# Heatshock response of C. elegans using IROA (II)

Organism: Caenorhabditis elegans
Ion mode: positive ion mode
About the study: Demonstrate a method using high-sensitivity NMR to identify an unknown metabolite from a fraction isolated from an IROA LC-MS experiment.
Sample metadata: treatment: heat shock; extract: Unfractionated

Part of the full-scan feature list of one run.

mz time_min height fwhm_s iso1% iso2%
236.160 4.97 1.6e6 3 - -
110.522 4.97 2.4e6 19 - -
233.141 4.98 1.4e7 3 - -
223.108 4.98 1.3e7 3 - -
232.138 4.98 8.6e6 3 - -
224.111 4.98 6.3e6 3 23 8
231.135 4.98 2.6e6 3 - -
153.091 4.98 2.6e6 4 11 -
144.081 4.99 1.8e6 3 - -
358.207 5.00 2.9e6 3 15 -
100.076 5.00 1.2e7 229 - -
216.138 5.01 2.9e6 4 15 -
179.128 5.01 3.0e6 3 - -
81.521 5.03 3.9e6 2 - -
255.200 5.05 2.7e6 3 - -
254.197 5.05 1.7e6 3 - -
257.207 5.05 1.7e7 3 - -
246.170 5.05 1.4e7 3 - -
247.173 5.05 7.9e6 3 - -
256.203 5.05 7.6e6 3 - -
270.191 5.05 3.1e6 3 12 -
248.177 5.05 2.5e6 3 22 -
253.165 5.05 1.8e6 3 12 -
253.193 5.05 1.7e6 3 - -
157.152 5.06 2.0e6 3 - -
153.139 5.06 2.4e6 3 - -
195.088 5.06 1.7e6 10 - -
316.212 5.07 5.5e6 3 18 -
147.094 5.08 9.6e6 3 - -
113.096 5.08 1.7e6 5 - -
146.091 5.09 3.6e6 3 - -
142.077 5.10 3.0e6 3 15 -
141.074 5.10 9.2e6 3 - -
141.065 5.10 2.3e6 1 - -
81.521 5.11 3.9e6 5 - -
142.069 5.12 1.2e7 3 - -
89.507 5.12 4.6e6 15 - -
393.209 5.12 3.2e6 3 19 -
145.035 5.12 3.0e6 245 - -
371.228 5.12 1.9e6 3 20 -
81.521 5.13 3.7e6 4 - -
256.203 5.14 1.5e7 3 - -
248.177 5.14 8.4e6 3 22 6
255.200 5.14 5.0e6 3 - -
253.193 5.14 3.4e6 3 - -
254.197 5.14 3.1e6 3 - -
291.145 5.14 1.9e6 4 - -
252.190 5.14 1.9e6 3 - -
293.152 5.14 1.7e6 3 - -
295.165 5.16 8.1e6 3 - -
296.169 5.16 6.1e6 3 - -
309.212 5.16 5.8e6 3 - -
308.209 5.16 2.9e6 3 - -
297.172 5.16 2.2e6 3 25 8
310.215 5.17 5.6e6 3 - -
97.065 5.19 1.9e6 33 - -
257.100 5.19 3.2e6 6 11 -
402.234 5.20 1.9e6 3 16 -
115.075 5.21 2.5e6 35 12 -
285.204 5.22 1.9e6 3 - -
110.132 5.22 6.3e6 3 - -
109.129 5.22 3.8e6 3 - -
108.125 5.22 2.0e6 3 - -
149.117 5.23 6.9e6 18 7 -
109.126 5.23 3.9e6 3 - -
108.122 5.23 2.4e6 2 - -
104.112 5.23 1.9e6 2 - -
73.065 5.23 1.8e6 21 - -
240.032 5.23 1.7e6 3 - -
127.075 5.23 3.3e6 3 17 -
108.120 5.23 2.9e6 3 - -
81.070 5.23 2.7e6 3 - -
107.113 5.23 2.2e6 3 - -
107.116 5.23 1.8e6 3 - -
81.521 5.24 3.2e6 1 - -
117.091 5.24 2.3e6 5 16 -
300.199 5.24 2.0e6 4 37 -
104.097 5.24 1.3e7 3 8 15
99.081 5.24 7.5e6 3 9 8
280.173 5.24 7.4e6 3 - -
103.094 5.24 6.3e6 3 8 17
279.169 5.24 5.8e6 3 - -
281.176 5.24 5.1e6 3 - -
269.136 5.24 4.2e6 3 - -
278.166 5.24 3.9e6 3 - -
171.099 5.24 2.9e6 19 7 -
123.111 5.24 2.9e6 3 8 -
270.139 5.24 2.4e6 3 24 -
100.084 5.24 2.3e6 3 - -
277.163 5.24 2.1e6 3 - -
275.217 5.24 2.0e6 3 - -
303.249 5.24 1.6e6 3 - -
122.108 5.24 1.6e6 3 - -
81.521 5.27 3.4e6 2 - -
167.107 5.28 2.8e6 3 9 -
149.023 5.29 5.4e6 3 10 -
193.144 5.29 3.6e6 11 - -
198.149 5.29 2.5e6 4 12 -
215.125 5.29 2.3e6 10 - -
437.236 5.29 2.1e6 3 22 -
